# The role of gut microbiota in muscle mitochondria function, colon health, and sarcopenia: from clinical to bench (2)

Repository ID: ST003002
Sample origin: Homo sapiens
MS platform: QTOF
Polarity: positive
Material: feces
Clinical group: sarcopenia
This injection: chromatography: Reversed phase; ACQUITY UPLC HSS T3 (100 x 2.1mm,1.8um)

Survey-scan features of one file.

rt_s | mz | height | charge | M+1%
119 | 239.138 | 3.8e2 | - | -
119 | 90.029 | 7.5e2 | - | -
119 | 184.108 | 7.1e2 | - | -
119 | 256.085 | 5.7e2 | - | -
119 | 202.037 | 5.3e2 | - | -
119 | 112.991 | 4.3e2 | - | -
119 | 356.032 | 4.2e2 | - | -
120 | 390.652 | 4.6e2 | - | -
120 | 194.103 | 6.7e2 | - | -
121 | 280.129 | 1.0e3 | - | -
121 | 208.133 | 6.1e2 | - | -
121 | 448.204 | 1.1e3 | - | -
121 | 171.966 | 5.6e2 | - | -
121 | 287.169 | 5.5e2 | - | -
121 | 279.134 | 5.3e2 | - | -
121 | 212.022 | 3.2e2 | - | -
122 | 101.060 | 4.3e2 | - | -
122 | 253.154 | 4.2e2 | - | -
122 | 379.186 | 3.8e2 | - | -
122 | 131.950 | 1.2e3 | - | -
122 | 170.996 | 1.0e3 | - | -
122 | 243.134 | 5.5e2 | - | -
122 | 245.982 | 5.2e2 | - | -
123 | 261.144 | 5.5e2 | - | -
123 | 211.107 | 5.0e2 | - | -
123 | 273.191 | 7.9e2 | - | -
123 | 143.019 | 4.4e2 | - | -
123 | 223.143 | 4.0e2 | - | -
123 | 223.107 | 3.9e2 | - | -
123 | 156.978 | 3.8e2 | - | -
123 | 153.979 | 3.3e2 | - | -
124 | 185.165 | 1.1e3 | - | -
124 | 176.989 | 7.4e2 | - | -
124 | 281.112 | 4.8e2 | - | -
124 | 368.136 | 4.8e2 | - | -
124 | 115.954 | 3.3e2 | - | -
124 | 697.312 | 2.7e2 | - | -
125 | 82.998 | 1.2e3 | - | -
125 | 113.964 | 6.0e2 | - | -
125 | 122.965 | 4.7e2 | - | -
